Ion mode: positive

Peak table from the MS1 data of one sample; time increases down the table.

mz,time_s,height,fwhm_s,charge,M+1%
108.963,494,2.5e1,15,-,-
130.007,494,1.0e1,10,-,-
297.089,495,1.5e1,7,-,-
102.128,495,1.1e1,12,-,-
179.994,495,6.1e0,10,-,-
259.858,496,1.9e1,11,-,-
438.762,496,7.1e0,12,-,-
111.951,496,5.9e0,12,-,-
109.974,497,2.0e1,11,-,-
111.978,497,1.2e1,8,-,-
211.438,497,8.1e0,5,-,-
100.472,497,6.1e0,4,-,-
113.519,497,6.1e0,6,-,-
108.019,497,5.1e0,11,-,-
228.197,498,2.7e1,6,-,-
114.017,498,1.5e1,39,-,-
144.962,498,7.1e0,7,-,-
114.968,499,1.9e1,8,-,-
482.829,499,1.0e1,9,-,-
296.878,500,1.4e1,9,-,-
443.761,500,6.1e0,9,-,-
302.864,501,2.7e1,7,-,-
109.971,501,2.4e1,15,-,-
301.877,501,2.3e1,10,-,-
189.933,501,1.3e1,6,-,-
100.441,501,9.9e0,15,-,-
130.971,501,8.1e0,9,-,-
185.926,502,2.3e1,15,-,-
441.791,502,1.3e1,9,-,-
133.932,502,8.1e0,10,-,-
295.894,503,1.7e1,7,-,-
263.855,503,1.0e1,5,-,-
211.430,504,1.0e1,9,-,-
306.892,504,1.0e1,5,-,-
253.873,504,6.9e0,9,-,-
199.176,504,4.1e0,7,-,-
161.971,505,1.9e1,18,-,-
184.924,505,1.7e1,13,-,-
102.012,505,1.5e1,13,-,-
109.518,505,1.1e1,23,-,-
130.007,505,1.0e1,8,-,-
101.321,505,8.1e0,6,-,-
181.931,506,1.6e1,15,-,-
266.898,506,1.5e1,6,-,-
165.987,506,1.5e1,11,-,-
270.875,506,1.0e1,7,-,-
126.971,507,2.4e1,17,-,-
313.905,507,1.3e1,10,-,-
179.072,507,7.1e0,7,-,-
271.882,507,7.1e0,8,-,-
402.777,507,6.1e0,9,-,-
101.439,507,6.1e0,11,-,-
171.149,508,7.1e0,10,-,-
121.957,508,4.1e0,10,-,-
324.876,508,4.1e0,10,-,-
114.959,509,2.8e1,11,-,-
100.843,509,6.1e0,8,-,-
110.016,509,6.1e0,18,-,-
298.867,510,2.1e1,10,-,-
287.849,510,1.5e1,12,-,-
255.857,510,1.2e1,10,-,-
133.937,510,1.1e1,10,-,-
163.965,510,8.1e0,15,-,-
128.036,510,8.1e0,5,-,-
101.069,510,8.1e0,4,-,-
124.962,511,2.4e1,27,-,-
147.955,511,2.2e1,8,-,-
252.855,511,1.6e1,17,-,-
295.885,511,1.3e1,11,-,-
102.964,511,1.0e1,5,-,-
108.965,512,2.9e1,24,-,-
261.848,512,1.3e1,8,-,-
113.521,512,6.1e0,16,-,-
108.912,512,5.1e0,10,-,-
304.884,513,1.5e1,10,-,-
163.974,513,1.1e1,11,-,-
211.434,513,1.0e1,8,-,-
101.387,513,5.1e0,10,-,-
127.976,513,4.1e0,9,-,-
111.284,514,5.1e0,6,-,-
412.789,514,5.1e0,8,-,-
187.928,515,2.9e1,19,2,14
180.000,515,1.1e1,12,-,-
187.984,515,1.0e1,12,-,-
183.929,516,1.3e1,4,-,-
252.865,516,1.2e1,14,-,-
404.769,516,1.0e1,5,-,-
297.076,516,7.1e0,6,-,-
127.969,517,9.1e0,6,-,-
313.909,518,1.7e1,10,-,-
293.894,518,1.3e1,10,-,-
146.963,518,1.3e1,9,-,-
250.863,518,1.2e1,8,-,-
482.824,518,1.2e1,6,-,-
231.945,518,9.1e0,8,-,-
339.843,518,7.5e0,8,-,-
507.730,518,5.1e0,6,-,-
181.928,519,2.3e1,10,-,-
149.937,519,2.0e1,9,-,-
189.926,519,1.3e1,9,-,-
447.773,519,1.0e1,12,-,-
110.950,519,9.6e0,7,-,-
100.141,519,7.1e0,5,-,-
189.931,520,1.6e1,17,-,-
261.855,520,1.5e1,10,-,-
285.915,520,9.1e0,15,-,-
100.054,521,9.1e0,9,-,-
119.963,522,1.7e1,23,-,-
292.881,522,7.1e0,9,-,-
185.932,523,2.2e1,11,-,-
337.841,523,9.6e0,11,-,-
109.972,524,2.4e1,98,-,-
100.316,525,1.0e1,8,-,-
112.959,525,1.0e1,15,-,-
190.922,525,9.9e0,8,-,-
101.074,526,1.2e1,8,-,-
155.974,526,1.2e1,13,-,-
102.509,527,2.8e1,28,-,-
110.020,527,6.1e0,10,-,-
101.133,527,5.4e0,8,-,-
449.752,527,5.1e0,9,-,-
256.853,527,5.1e0,6,-,-
187.925,529,3.1e1,13,-,-
298.867,529,1.8e1,9,-,-
165.988,529,1.3e1,10,-,-
245.887,529,1.3e1,5,-,-
291.889,529,1.3e1,7,-,-
159.967,529,1.1e1,16,-,-
118.965,529,1.1e1,10,-,-
288.859,529,8.3e0,9,-,-
195.998,529,8.1e0,6,-,-
287.848,530,1.4e1,13,-,-
114.019,530,1.2e1,20,-,-
100.884,530,7.3e0,8,-,-
101.595,530,5.1e0,8,-,-
116.969,531,2.0e1,6,-,-
126.968,531,1.9e1,23,-,-
112.955,531,1.8e1,10,-,-
289.856,531,1.7e1,6,-,-
268.900,531,1.4e1,8,-,-
130.969,531,1.0e1,10,-,-
252.862,533,1.4e1,7,-,-
445.769,533,8.1e0,11,-,-
133.932,533,8.1e0,13,-,-
161.973,534,1.6e1,10,-,-
109.517,534,1.0e1,19,-,-
114.954,535,1.8e1,6,-,-
135.972,535,1.7e1,73,-,-
294.881,535,7.1e0,10,-,-
482.837,535,7.1e0,8,-,-
133.980,536,2.6e1,34,-,-
103.006,536,5.1e0,8,-,-
146.986,536,4.1e0,10,-,-
118.961,537,1.3e1,9,-,-
100.117,537,1.1e1,7,-,-
100.637,537,9.1e0,8,-,-
410.160,537,8.1e0,6,-,-
290.837,537,6.1e0,7,-,-
128.029,537,5.8e0,9,-,-
232.872,537,4.1e0,6,-,-
189.931,538,1.3e1,8,-,-
283.857,538,1.0e1,12,-,-
110.012,538,5.1e0,6,-,-
119.959,539,1.5e1,8,-,-
185.987,540,7.1e0,6,-,-
124.963,541,2.1e1,19,-,-
181.926,541,1.9e1,9,-,-
185.928,542,1.9e1,8,-,-
165.988,542,1.2e1,6,-,-
202.988,543,2.0e1,9,-,-
110.983,543,1.7e1,9,-,-
130.009,543,9.6e0,15,-,-
153.129,543,5.1e0,6,-,-
483.110,544,1.3e1,9,-,-
130.970,544,1.2e1,12,-,-
493.099,545,2.1e1,12,1,43
791.370,545,2.1e1,6,-,-
147.946,545,1.8e1,8,-,-
263.095,545,1.2e1,7,-,-
244.013,545,1.2e1,7,-,-
295.888,545,9.8e0,8,-,-
149.029,545,8.5e0,11,-,-
484.116,545,7.1e0,9,-,-
223.050,546,3.0e1,6,-,-
512.071,546,2.9e1,6,-,-
513.065,546,2.9e1,8,-,-
172.979,546,2.8e1,9,-,-
493.108,546,2.6e1,8,-,-
267.901,546,2.2e1,13,-,-
204.985,546,2.2e1,5,-,-
471.258,546,2.0e1,6,-,-
268.124,546,1.6e1,9,-,-
265.116,546,1.6e1,8,-,-
517.069,546,1.6e1,6,-,-
223.999,546,1.4e1,11,-,-
511.053,546,1.3e1,6,-,-
102.956,546,9.3e0,11,-,-
627.009,546,9.1e0,7,-,-
119.055,546,8.1e0,10,-,-
279.022,546,6.1e0,10,-,-
514.062,547,1.6e1,6,-,-
176.988,547,1.1e1,9,-,-
366.052,547,1.1e1,8,-,-
102.094,547,1.0e1,11,-,-
492.214,547,9.6e0,7,-,-
179.070,547,6.1e0,13,-,-
153.964,549,2.9e1,10,-,-
114.965,550,3.0e1,9,-,-
161.970,550,1.3e1,7,-,-
252.865,551,1.5e1,5,-,-
100.086,551,1.0e1,8,-,-
128.954,552,2.3e1,15,-,-
190.924,552,6.1e0,7,-,-
208.936,553,6.1e0,7,-,-
119.016,553,6.1e0,5,-,-
124.961,554,1.8e1,9,-,-
255.862,554,1.2e1,6,-,-
442.792,554,1.0e1,5,-,-
114.019,554,9.1e0,6,-,-
391.295,554,8.0e0,14,-,-
135.973,555,1.4e1,8,-,-
153.133,555,8.1e0,13,-,-
147.940,556,1.4e1,9,-,-
245.888,556,1.2e1,7,-,-
304.850,556,1.0e1,5,-,-
100.421,556,1.0e1,9,-,-
202.423,556,5.1e0,19,-,-
152.473,556,4.1e0,9,-,-
243.890,557,2.2e1,9,-,-
174.963,557,8.1e0,8,-,-
328.860,557,7.3e0,8,-,-
262.847,557,6.1e0,6,-,-
151.983,557,6.1e0,16,-,-
179.076,557,5.1e0,15,-,-
158.007,558,2.8e1,26,-,-
133.974,558,1.7e1,13,-,-
183.925,558,1.5e1,16,-,-
211.434,558,1.2e1,14,2,33
270.871,558,8.1e0,8,-,-
135.930,558,5.1e0,15,-,-
101.922,558,4.1e0,5,-,-
112.483,558,3.6e0,9,-,-
133.935,559,7.1e0,7,-,-
105.961,559,6.1e0,12,-,-
110.983,560,1.7e1,9,-,-
165.992,560,1.4e1,5,-,-
124.965,561,1.9e1,9,-,-
252.860,561,1.5e1,13,-,-
283.855,561,1.2e1,20,-,-
102.131,561,9.5e0,12,-,-
114.018,561,9.1e0,7,-,-
102.090,561,6.1e0,6,-,-
156.994,562,2.0e1,26,-,-
171.150,562,7.1e0,8,-,-
179.994,562,6.1e0,10,-,-
153.962,563,2.9e1,9,-,-
118.963,563,1.6e1,5,-,-
244.894,563,6.1e0,8,-,-
267.904,564,2.4e1,12,-,-
112.961,564,1.3e1,10,-,-
101.142,564,8.1e0,8,-,-
113.519,565,1.1e1,11,-,-
128.034,565,8.1e0,8,-,-
100.277,566,5.1e0,10,-,-
110.978,567,2.0e1,22,-,-
119.959,567,1.2e1,26,-,-
257.846,567,8.7e0,9,-,-
108.908,567,7.1e0,13,-,-
111.857,567,3.0e0,7,-,-
142.995,568,2.7e1,9,-,-
259.858,568,1.2e1,10,-,-
332.844,568,1.1e1,8,-,-
119.014,568,6.1e0,17,-,-
101.201,568,4.1e0,10,-,-
413.791,568,3.0e0,6,-,-
100.469,569,1.1e1,12,-,-
439.778,569,9.1e0,9,-,-
110.018,569,9.1e0,7,-,-
110.955,570,7.1e0,9,-,-
459.808,571,1.3e1,16,-,-
211.931,572,7.1e0,7,-,-
294.854,572,5.2e0,8,-,-
378.839,572,5.1e0,5,-,-
435.772,572,4.1e0,8,-,-
184.926,573,2.2e1,8,-,-
245.884,573,1.2e1,8,-,-
223.990,574,1.6e1,14,-,-
116.971,574,1.3e1,12,-,-
103.967,574,1.2e1,10,-,-
100.431,574,1.1e1,9,-,-
108.025,574,8.1e0,17,-,-
313.908,575,1.7e1,29,-,-
161.973,575,1.6e1,24,-,-
287.847,575,1.4e1,9,-,-
106.906,575,8.1e0,4,-,-
406.761,575,7.1e0,12,-,-
124.965,576,1.8e1,33,-,-
257.851,576,1.1e1,6,-,-
100.345,576,8.4e0,7,-,-
100.760,576,5.1e0,7,-,-
128.956,577,1.9e1,17,-,-
391.293,577,9.1e0,7,-,-
174.959,577,7.1e0,7,-,-
100.174,577,4.7e0,10,-,-
158.003,578,2.2e1,10,-,-
291.890,578,2.0e1,16,-,-
114.956,580,1.6e1,8,-,-
482.836,580,9.1e0,9,-,-
161.970,581,1.0e1,11,-,-
133.933,581,9.1e0,11,-,-
149.937,582,2.1e1,19,-,-
109.969,582,2.0e1,7,-,-
298.869,582,1.4e1,6,-,-
146.964,582,8.9e0,9,-,-
100.721,582,4.1e0,9,-,-
144.986,583,1.7e1,7,-,-
299.881,583,1.7e1,9,-,-
114.016,583,1.3e1,18,-,-
285.840,583,8.1e0,7,-,-
127.965,583,4.1e0,9,-,-
295.888,584,1.4e1,13,-,-
243.890,585,1.8e1,7,-,-
156.992,586,2.5e1,7,-,-
189.931,586,2.1e1,32,-,-
165.990,586,1.2e1,17,-,-
188.980,586,9.1e0,15,-,-
332.843,586,8.1e0,11,-,-
110.019,586,7.1e0,5,-,-
443.756,586,6.1e0,7,-,-
130.008,587,7.1e0,14,-,-
250.865,588,2.0e1,13,-,-
286.850,588,1.0e1,11,-,-
231.949,588,6.1e0,14,-,-
116.950,588,5.1e0,6,-,-
102.095,588,4.1e0,6,-,-
141.957,589,3.1e1,18,-,-
178.993,590,2.7e1,9,-,-
158.003,590,2.6e1,14,-,-
267.904,590,1.9e1,15,-,-
126.971,590,1.6e1,24,-,-
163.967,590,8.1e0,18,-,-
281.249,590,8.1e0,7,-,-
127.973,590,5.1e0,9,-,-
329.840,591,1.3e1,7,-,-
100.462,591,1.2e1,6,-,-
100.807,591,1.2e1,5,-,-
283.857,591,8.7e0,6,-,-
153.963,592,3.0e1,51,-,-
298.873,592,1.5e1,9,-,-
102.131,592,7.1e0,15,-,-
284.904,592,5.2e0,9,-,-
184.931,593,2.4e1,13,-,-
211.432,593,1.1e1,9,-,-
195.997,593,1.1e1,16,-,-
258.860,593,1.0e1,8,-,-
191.181,593,8.1e0,14,-,-
100.616,593,6.1e0,9,-,-
133.977,594,2.3e1,16,-,-
135.975,594,1.6e1,19,-,-
118.960,594,1.2e1,5,-,-
272.872,594,1.2e1,9,-,-
404.747,594,6.1e0,12,-,-
147.957,595,1.7e1,7,-,-
185.999,595,1.5e1,10,-,-
285.851,595,1.0e1,8,-,-
112.956,596,1.7e1,7,-,-
149.935,596,1.2e1,6,-,-
223.994,596,1.2e1,8,-,-
146.958,596,9.1e0,11,-,-
100.415,596,8.1e0,7,-,-
406.743,596,4.1e0,6,-,-
108.519,597,1.7e1,22,-,-
297.089,597,8.1e0,12,-,-
100.931,597,7.7e0,17,-,-
296.880,598,1.3e1,10,-,-
116.977,598,1.2e1,5,-,-
160.953,599,5.1e0,9,-,-
165.986,600,1.2e1,7,-,-
438.765,600,4.1e0,12,-,-
111.282,600,3.1e0,6,-,-
112.966,601,1.3e1,7,-,-
183.962,601,1.1e1,10,-,-
179.996,601,7.9e0,16,-,-
110.977,602,2.2e1,17,-,-
144.965,602,1.1e1,6,-,-
202.427,602,5.1e0,6,-,-
100.571,602,3.0e0,4,-,-
119.964,603,9.1e0,6,-,-
236.940,603,8.1e0,11,-,-
326.860,603,7.1e0,9,-,-
267.907,604,1.6e1,10,-,-
101.072,604,1.2e1,10,-,-
103.968,604,1.1e1,7,-,-
144.989,604,8.0e0,7,-,-
220.439,604,4.1e0,9,-,-
185.928,605,2.5e1,26,-,-
181.931,605,2.1e1,9,-,-
293.888,605,1.8e1,17,-,-
313.907,605,1.7e1,9,-,-
146.961,605,1.0e1,11,-,-
